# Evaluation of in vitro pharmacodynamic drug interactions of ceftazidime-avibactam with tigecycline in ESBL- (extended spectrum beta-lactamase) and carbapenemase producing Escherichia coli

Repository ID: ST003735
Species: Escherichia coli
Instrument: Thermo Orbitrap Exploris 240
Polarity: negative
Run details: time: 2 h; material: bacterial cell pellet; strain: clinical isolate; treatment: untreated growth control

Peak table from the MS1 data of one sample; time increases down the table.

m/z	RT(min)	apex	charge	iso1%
219.8456	8.00	2.9e5	-	-
174.8397	8.00	2.9e5	-	-
263.8896	8.00	2.8e5	-	-
155.0020	8.00	2.8e5	-	-
297.8693	8.00	2.4e5	-	-
221.8426	8.00	2.1e5	-	-
299.8664	8.00	2.0e5	-	-
189.8616	8.00	1.9e5	-	-
206.9747	8.00	1.8e5	-	-
256.8221	8.00	1.8e5	-	-
253.8270	8.00	1.8e5	-	-
203.0233	8.00	1.7e5	-	-
258.8191	8.00	1.7e5	-	-
119.9472	8.00	1.4e5	-	-
261.8134	8.00	1.2e5	-	-
316.7230	8.00	1.0e5	-	-
178.9785	8.00	1.0e5	-	-
258.7643	8.00	8.4e4	-	-
232.8540	8.00	7.9e4	-	-
301.8632	8.00	7.4e4	-	-
154.8690	8.00	7.4e4	-	-
112.8962	8.00	7.3e4	-	-
318.7205	8.00	6.9e4	-	-
261.8926	8.01	4.5e5	-	-
110.8992	8.01	3.8e5	-	-
365.8960	8.01	2.1e5	-	-
187.8612	8.01	1.9e5	-	-
123.9023	8.01	1.8e5	-	-
367.8930	8.01	1.7e5	-	-
202.0265	8.01	1.3e5	-	-
189.8584	8.01	1.1e5	-	-
105.9896	8.01	9.5e4	-	-
334.6945	8.01	9.4e4	-	-
332.6971	8.01	8.7e4	-	-
90.0189	8.01	7.3e4	-	-
116.9727	8.02	2.7e5	-	-
171.1029	8.02	1.0e5	-	-
85.9997	8.02	8.9e4	-	-
118.9697	8.02	8.2e4	-	-
83.0252	8.03	8.3e5	-	-
234.9760	8.03	1.9e5	-	-
231.0356	8.03	1.2e5	-	-
134.9435	8.04	7.4e5	1	4
158.9952	8.04	2.1e5	-	-
102.0562	8.04	1.2e5	-	-
352.2136	8.04	1.1e5	-	-
242.9667	8.04	8.3e4	-	-
61.0182	8.05	1.9e6	-	-
402.8336	8.05	1.1e5	-	-
502.8076	8.05	9.0e4	-	-
404.8310	8.05	8.7e4	-	-
306.8536	8.05	8.5e4	-	-
304.8563	8.05	8.2e4	-	-
500.8103	8.05	7.6e4	-	-
266.0786	8.05	7.6e4	-	-
410.9038	8.05	7.1e4	-	-
156.9638	8.06	2.7e5	-	-
396.9801	8.06	2.4e5	-	-
230.9235	8.06	1.8e5	-	-
118.9309	8.06	1.5e5	-	-
600.7847	8.06	7.0e4	-	-
61.0182	8.07	1.9e6	-	-
156.9865	8.07	5.8e5	-	-
156.9836	8.07	1.6e5	-	-
412.8627	8.07	1.1e5	-	-
430.8734	8.07	1.0e5	-	-
328.9008	8.08	9.4e5	1	7
134.9436	8.08	8.9e5	-	-
524.8547	8.08	5.4e5	1	11
622.8313	8.08	3.7e5	1	11
232.9210	8.08	1.1e5	-	-
414.8599	8.08	9.1e4	-	-
820.7836	8.08	8.3e4	-	-
426.8781	8.10	9.2e5	1	10
744.8529	8.10	5.6e5	1	17
240.9524	8.10	3.6e5	-	-
299.0027	8.10	2.0e5	-	-
356.9417	8.10	1.9e5	1	16
552.8946	8.10	1.9e5	1	20
159.9655	8.10	1.9e5	-	-
720.8079	8.10	1.6e5	-	-
314.8851	8.10	1.2e5	-	-
818.7852	8.10	1.1e5	-	-
528.8501	8.10	1.1e5	-	-
748.8489	8.10	8.3e4	-	-
646.8759	8.11	1.7e6	1	14
338.9297	8.11	1.4e6	1	7
436.9068	8.11	1.3e6	1	14
434.9485	8.11	7.1e5	-	-
534.8835	8.11	6.9e5	1	14
336.9714	8.11	5.8e5	-	-
632.8601	8.11	4.1e5	1	13
842.8291	8.11	2.3e5	-	-
454.9179	8.11	2.2e5	-	-
650.8721	8.11	1.8e5	-	-
494.9569	8.11	1.8e5	1	28
730.8373	8.11	1.5e5	-	-
722.8057	8.11	1.2e5	-	-
844.8278	8.11	1.1e5	-	-
408.9120	8.11	8.9e4	-	-
732.8355	8.11	8.2e4	-	-
626.8272	8.11	8.0e4	-	-
608.8165	8.11	7.2e4	-	-
61.0182	8.12	2.1e6	-	-
532.9253	8.12	3.3e5	1	14
630.9019	8.12	2.1e5	1	18
128.9597	8.12	1.0e5	-	-
130.0875	8.12	8.5e4	-	-
453.8970	8.12	8.4e4	-	-
355.9201	8.12	7.3e4	-	-
728.8787	8.12	7.2e4	-	-
332.8961	8.12	7.0e4	-	-
187.0016	8.12	7.0e4	-	-
510.8390	8.12	6.9e4	-	-
314.9804	8.13	1.0e5	-	-
422.8911	8.13	8.5e4	-	-
510.9343	8.14	9.8e4	-	-
322.9556	8.14	9.1e4	-	-
337.9749	8.14	7.4e4	-	-
238.9941	8.15	2.8e5	1	10
420.9330	8.15	1.0e5	-	-
506.8887	8.15	7.0e4	-	-
435.9520	8.15	6.8e4	-	-
157.0169	8.16	2.0e5	-	-
412.9577	8.16	9.5e4	-	-
156.9656	8.17	1.3e5	-	-
62.0215	8.18	7.0e4	-	-
221.0309	8.21	4.2e5	1	8
352.2137	8.21	1.3e5	1	23
85.0296	8.21	9.0e4	-	-
221.1549	8.21	6.9e4	-	-
232.9756	8.21	6.8e4	-	-
235.9739	8.22	2.4e5	-	-
179.0384	8.22	1.5e5	1	9
240.9698	8.22	1.5e5	-	-
134.0474	8.22	8.4e4	-	-
236.9715	8.22	7.7e4	-	-
75.0088	8.25	2.3e5	-	-
179.0384	8.28	1.2e5	-	-
61.0182	8.30	1.9e6	-	-
89.0245	8.30	8.9e5	-	-
75.0088	8.30	2.2e5	-	-
146.9662	8.33	2.4e5	-	-
89.0245	8.34	9.2e5	-	-
143.9917	8.34	9.6e4	-	-
73.0296	8.35	2.9e5	-	-
105.9896	8.35	9.5e4	-	-
75.0088	8.36	2.2e5	-	-
201.0257	8.38	1.2e6	-	-
162.9401	8.39	4.4e5	-	-
123.9022	8.40	2.2e5	-	-
61.0182	8.41	1.9e6	-	-
202.0292	8.41	7.1e4	-	-
217.0032	8.42	8.1e5	-	-
180.9238	8.42	1.5e5	-	-
61.0182	8.44	1.8e6	-	-
125.9005	8.44	8.9e4	-	-
215.0330	8.45	7.6e4	-	-
201.0257	8.48	1.1e6	-	-
179.0384	8.48	8.4e4	-	-
73.0296	8.49	2.9e5	-	-
61.0182	8.51	1.9e6	-	-
112.9857	8.51	2.7e5	-	-
136.8634	8.51	1.5e5	-	-
155.8744	8.55	7.2e4	-	-
89.0245	8.56	7.7e5	-	-
61.0182	8.57	1.9e6	-	-
155.0022	8.57	2.2e5	-	-
250.9818	8.57	9.1e4	-	-
85.9997	8.61	9.8e4	-	-
155.0019	8.62	2.5e5	-	-
132.8680	8.63	6.0e5	-	-
179.0383	8.63	1.1e5	-	-
121.0297	8.63	1.0e5	-	-
61.0181	8.64	1.9e6	-	-
73.0296	8.64	3.0e5	-	-
201.0257	8.65	1.1e6	-	-
89.0245	8.65	7.3e5	-	-
134.8663	8.66	1.8e5	-	-
68.0143	8.68	6.8e4	-	-
132.8680	8.70	6.8e5	-	-
134.8651	8.70	3.6e5	-	-
136.8634	8.70	1.7e5	-	-
134.8948	8.72	2.5e5	-	-
75.0088	8.72	1.7e5	-	-
194.9060	8.72	8.1e4	-	-
170.8334	8.73	1.1e6	1	5
168.8364	8.73	7.2e5	-	-
155.0019	8.73	3.5e5	-	-
208.9348	8.73	1.3e5	-	-
174.8292	8.74	2.1e5	-	-
174.8274	8.74	9.1e4	1	22
136.8919	8.74	7.3e4	-	-
83.0251	8.75	4.6e5	-	-
116.9287	8.75	8.6e4	-	-
123.9022	8.76	2.0e5	-	-
158.9393	8.77	2.6e5	-	-
119.9471	8.77	2.4e5	-	-
75.0088	8.77	1.7e5	-	-
180.9238	8.77	1.1e5	-	-
